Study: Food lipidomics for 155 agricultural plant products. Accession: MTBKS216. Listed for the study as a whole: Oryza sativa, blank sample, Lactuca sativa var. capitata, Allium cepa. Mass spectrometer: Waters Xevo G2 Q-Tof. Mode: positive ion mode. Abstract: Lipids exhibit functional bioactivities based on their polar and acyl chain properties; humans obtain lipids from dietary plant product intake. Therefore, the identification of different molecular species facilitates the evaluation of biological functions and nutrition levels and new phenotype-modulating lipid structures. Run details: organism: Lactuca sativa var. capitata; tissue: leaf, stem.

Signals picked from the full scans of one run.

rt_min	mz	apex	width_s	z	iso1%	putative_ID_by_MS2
5.47	952.5853	1.2e3	10	-	-
5.48	561.4879	1.5e4	6	1	36
5.48	855.6671	3.4e3	10	-	-
5.48	1002.7541	2.9e3	7	1	55
5.48	786.5926	1.2e3	14	-	-
5.48	951.5908	1.2e3	9	-	-
5.50	840.6645	1.0e4	4	1	53
5.50	758.5691	3.6e3	27	1	45
5.50	1044.7620	3.2e3	6	1	61
5.50	782.5675	2.8e3	33	1	42
5.50	838.6333	2.4e3	6	-	-
5.50	813.6214	2.1e3	8	-	-
5.50	1049.7198	1.4e3	5	1	58
5.50	781.5608	1.4e3	23	-	-
5.50	952.6028	1.2e3	9	-	-
5.52	826.6331	5.4e4	6	1	49	PE 42:3, C47H88NO8P [M+H]+
5.52	800.6173	2.8e4	6	1	49	PE 40:2, C45H86NO8P [M+H]+
5.52	852.6712	1.8e4	6	1	54
5.52	858.7037	3.3e3	6	1	59
5.52	1032.7599	1.7e3	6	-	-
5.55	893.5420	1.4e4	6	1	64
5.55	638.5702	8.6e3	7	-	-
5.55	872.5688	1.5e3	8	-	-
5.58	871.5609	1.6e3	8	-	-
5.58	896.5686	1.2e3	6	-	-
5.59	844.6294	1.4e3	12	-	-
5.60	756.5575	1.4e3	17	-	-
5.63	859.6382	2.4e3	5	-	-
5.65	854.6875	8.1e4	6	1	61	*OCC1OC(OC2CCC3(C)C(=CCC4C3CCC3(C)C(C(C)CCC(CC)C(C)C)CCC43)C2)C(O)C(O)C1O with * = one 18:3 acyl chain, C53H88O7 [M+NH4]+
5.65	652.6251	6.7e3	6	1	42
5.68	682.6350	1.3e5	6	1	48	C42H83NO5 [M+H]+
5.68	708.6535	1.6e4	6	1	52
5.68	678.6410	4.8e3	7	1	43
5.68	1002.7658	2.0e3	8	-	-
5.68	740.6860	1.9e3	6	1	76
5.68	704.6181	1.7e3	11	-	-
5.68	1366.2847	1.3e3	6	-	-
5.70	868.6822	2.2e4	25	1	55	PC 42:3, C50H94NO8P [M+H]+
5.70	978.7522	2.2e3	9	1	51
5.70	553.4420	1.6e3	11	1	28
